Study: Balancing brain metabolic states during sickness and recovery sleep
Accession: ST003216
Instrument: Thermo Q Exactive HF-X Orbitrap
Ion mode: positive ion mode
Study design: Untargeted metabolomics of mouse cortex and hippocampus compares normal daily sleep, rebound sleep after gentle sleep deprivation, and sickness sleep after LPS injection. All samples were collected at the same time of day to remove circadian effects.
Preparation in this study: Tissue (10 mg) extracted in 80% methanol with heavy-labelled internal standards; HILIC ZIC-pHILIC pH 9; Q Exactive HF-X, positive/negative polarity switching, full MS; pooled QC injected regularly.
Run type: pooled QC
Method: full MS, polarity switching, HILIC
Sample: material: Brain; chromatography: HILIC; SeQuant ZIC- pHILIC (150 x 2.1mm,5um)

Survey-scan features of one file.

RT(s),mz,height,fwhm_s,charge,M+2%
176,103.0946,2.7e6,4,-,-
176,219.1342,2.4e6,6,-,-
176,85.0645,2.2e6,3,-,-
176,344.2791,2.1e6,3,-,-
176,189.1231,2.0e6,3,-,-
176,188.1281,1.9e6,4,-,-
176,184.1695,1.8e6,4,-,-
176,170.1175,1.8e6,3,-,-
176,187.0965,1.5e6,3,-,-
176,213.1133,1.2e6,7,-,-
176,119.0603,1.2e6,6,-,-
176,96.0443,1.1e6,6,-,-
176,343.2951,1.1e6,4,-,-
176,456.1148,1.0e6,3,-,-
176,97.0396,9.7e5,8,-,-
176,164.0818,8.3e5,10,-,-
176,110.0599,7.9e5,8,-,-
176,201.3449,7.3e5,4,-,-
176,142.1225,7.3e5,11,-,-
176,488.1408,7.1e5,4,-,-
176,172.0966,6.9e5,9,-,-
176,175.1077,6.4e5,7,-,-
176,160.0967,4.9e5,15,-,-
177,127.0501,3.7e6,3,-,-
177,296.0984,3.2e6,3,-,-
177,177.0869,2.9e6,3,-,-
177,159.0763,2.4e6,3,-,-
177,147.0763,2.2e6,6,-,-
177,136.0618,2.1e6,8,-,-
177,472.2105,1.4e6,3,-,-
177,276.0897,1.2e6,4,-,-
177,147.0652,7.8e5,6,-,-
177,476.2050,6.2e5,4,-,-
177,122.0601,4.5e5,19,-,-
178,134.0269,3.7e6,7,-,-
178,116.0705,1.3e6,9,-,-
178,193.1085,9.2e5,9,-,-
180,380.2554,1.2e6,9,-,-
180,260.1853,8.3e5,6,-,-
180,154.0974,4.7e5,4,-,-
180,119.0896,4.3e5,40,-,-
180,282.2789,4.2e5,21,-,-
180,109.0318,4.1e5,4,-,-
180,88.0215,4.0e5,10,-,-
180,212.1199,3.1e5,7,-,-
180,129.0658,2.9e5,6,-,-
181,126.0661,7.7e5,4,-,-
181,151.0979,7.6e5,4,-,-
181,138.0661,5.7e5,10,-,-
181,95.0603,5.6e5,9,-,-
181,170.0923,5.2e5,10,-,-
181,156.0767,4.4e5,4,-,-
181,89.0709,4.2e5,10,-,-
181,264.2682,4.0e5,7,-,-
181,100.0505,3.8e5,6,-,-
181,169.1083,3.3e5,6,-,-
181,141.0770,3.1e5,6,-,-
182,250.0932,1.4e6,8,-,-
182,132.0655,1.1e6,12,-,-
182,90.0549,4.8e5,19,-,-
182,212.0902,4.4e5,18,-,-
182,702.2125,3.8e5,17,-,-
182,473.1913,3.3e5,17,-,-
183,196.1179,1.3e6,7,-,-
183,202.2045,8.8e5,6,-,-
183,341.3046,8.4e5,18,1,-
183,191.0485,7.6e5,12,-,-
183,276.1954,4.2e5,115,-,-
183,381.2970,3.3e5,17,-,-
183,113.0597,3.3e5,72,-,-
183,87.0440,2.7e5,44,-,-
184,85.0760,1.7e6,8,-,-
184,151.1117,4.2e5,283,-,-
184,732.5528,3.3e5,20,-,-
185,376.3417,6.8e5,24,-,-
185,628.1940,4.7e5,16,1,-
185,762.5904,3.6e5,22,-,-
185,209.1283,3.4e5,12,-,-
185,786.6001,3.3e5,20,-,-
185,228.1957,2.5e5,61,-,-
186,240.0712,5.0e5,16,-,-
186,286.3011,3.9e5,17,-,-
186,281.1380,2.5e5,17,-,-
187,246.1142,4.3e5,18,-,-
187,808.5844,3.2e5,16,1,-
187,220.1230,3.2e5,15,-,-
187,664.4563,2.6e5,17,-,-
189,184.0968,1.2e6,19,-,-
189,545.4599,4.9e5,88,-,-
189,203.1026,3.5e5,24,-,-
189,102.0549,3.2e5,29,-,-
189,731.6052,2.8e5,25,-,-
189,324.0911,2.6e5,16,-,-
190,242.0996,1.0e6,18,-,-
191,202.1074,2.2e6,19,1,-
191,323.1809,3.3e5,20,-,-
191,126.0219,2.8e5,13,-,-
192,220.1115,5.2e5,18,-,-
192,168.0325,4.7e5,12,-,-
192,212.0703,3.5e5,17,-,-
192,311.1267,2.5e5,16,-,-
193,85.0760,5.7e6,3,-,-
193,103.0866,1.9e6,4,-,-
193,112.0869,1.8e6,3,-,-
193,110.0712,1.2e6,3,-,-
193,97.0760,8.1e5,4,-,-
193,137.0822,6.2e5,7,-,-
193,111.0916,4.7e5,6,-,-
193,101.0345,4.5e5,6,-,-
193,115.0866,4.4e5,6,-,-
193,136.0869,4.3e5,4,-,-
193,328.2558,2.8e5,71,-,-
193,220.1453,2.8e5,17,-,-
194,98.0712,2.8e6,4,-,-
194,171.1491,4.3e5,64,-,-
196,194.0845,5.0e6,44,-,-
196,219.0862,7.5e5,11,-,-
198,337.1488,1.9e6,10,1,-
198,355.1594,1.8e6,9,1,-
198,246.1698,1.4e6,11,1,-
198,372.1860,4.1e5,12,-,-
198,663.4529,4.1e5,62,-,-
200,171.0764,8.2e5,30,-,-
200,212.1210,3.0e5,22,-,-
202,113.0345,1.1e6,10,-,-
203,135.1015,3.3e6,34,-,-
203,99.0440,2.7e5,13,-,-
204,85.0760,7.2e5,4,-,-
204,111.0916,4.1e5,12,-,-
205,98.0712,2.6e6,4,-,-
205,112.0869,1.3e6,4,-,-
205,150.1124,7.0e5,31,-,-
205,97.0760,6.3e5,6,-,-
205,136.0869,4.1e5,6,-,-
205,179.0927,3.9e5,6,-,-
205,103.0866,3.0e5,12,-,-
205,154.0975,2.7e5,15,-,-
208,182.1023,1.4e6,20,-,-
208,172.2059,9.5e5,15,-,-
208,212.0890,4.6e5,45,-,-
208,165.0757,4.0e5,24,-,-
208,315.1580,2.7e5,54,-,-
209,212.0699,3.5e5,37,-,-
209,326.3776,2.8e5,13,-,-
210,122.0811,1.4e6,52,-,-
211,239.1388,4.4e6,19,-,-
211,123.0665,4.1e5,6,-,-
211,120.0655,2.5e5,33,-,-
213,146.0812,3.2e5,19,-,-
215,162.0760,9.0e5,34,-,-
215,144.0655,6.2e5,27,-,-
215,432.1792,2.7e5,22,-,-
217,282.0733,2.6e5,37,-,-
218,180.0324,8.5e5,10,-,-
218,245.1494,6.7e5,21,1,-
218,396.0813,3.3e5,12,-,-
218,134.1175,2.8e5,19,-,-
219,253.1279,3.7e5,12,-,-
223,85.0760,1.5e6,4,-,-
223,132.0655,9.6e5,13,-,-
223,103.0865,3.7e5,4,-,-
224,239.1388,4.3e6,8,-,-
226,141.0658,1.4e6,8,-,-
228,127.0753,3.9e5,163,-,-
229,241.0581,3.2e5,15,-,-
230,268.1412,3.2e5,8,-,-
231,125.0709,4.7e6,30,-,-
231,135.1015,3.4e6,16,-,-
231,98.0712,3.4e6,4,-,-
231,112.0869,1.9e6,4,-,-
231,140.0818,1.3e6,4,-,-
231,137.0822,1.3e6,4,-,-
231,122.0712,1.3e6,4,-,-
231,110.0713,1.2e6,4,-,-
231,97.0760,1.0e6,4,-,-
231,123.0665,8.2e5,4,-,-
231,179.0927,7.9e5,4,-,-
231,149.0822,7.0e5,4,-,-
231,114.0549,7.0e5,25,-,-
231,163.0978,6.3e5,4,-,-
231,154.0974,6.3e5,4,-,-
231,165.0771,6.0e5,4,-,-
231,152.0818,5.6e5,4,-,-
231,141.0770,5.4e5,6,-,-
231,155.0927,5.1e5,8,-,-
231,193.1084,4.5e5,6,-,-
231,175.0978,4.5e5,3,-,-
231,176.0929,4.2e5,11,-,-
231,167.0927,4.1e5,6,-,-
231,170.0923,4.0e5,6,-,-
231,164.0931,3.8e5,7,-,-
231,128.0818,3.5e5,9,-,-
231,191.0926,3.3e5,8,-,-
231,142.0612,3.3e5,9,-,-
231,153.0771,3.2e5,7,-,-
231,161.0821,3.1e5,9,-,-
231,169.1083,2.9e5,8,-,-
231,180.0880,2.7e5,6,-,-
231,164.0818,2.7e5,13,-,-
231,178.1085,2.7e5,8,-,-
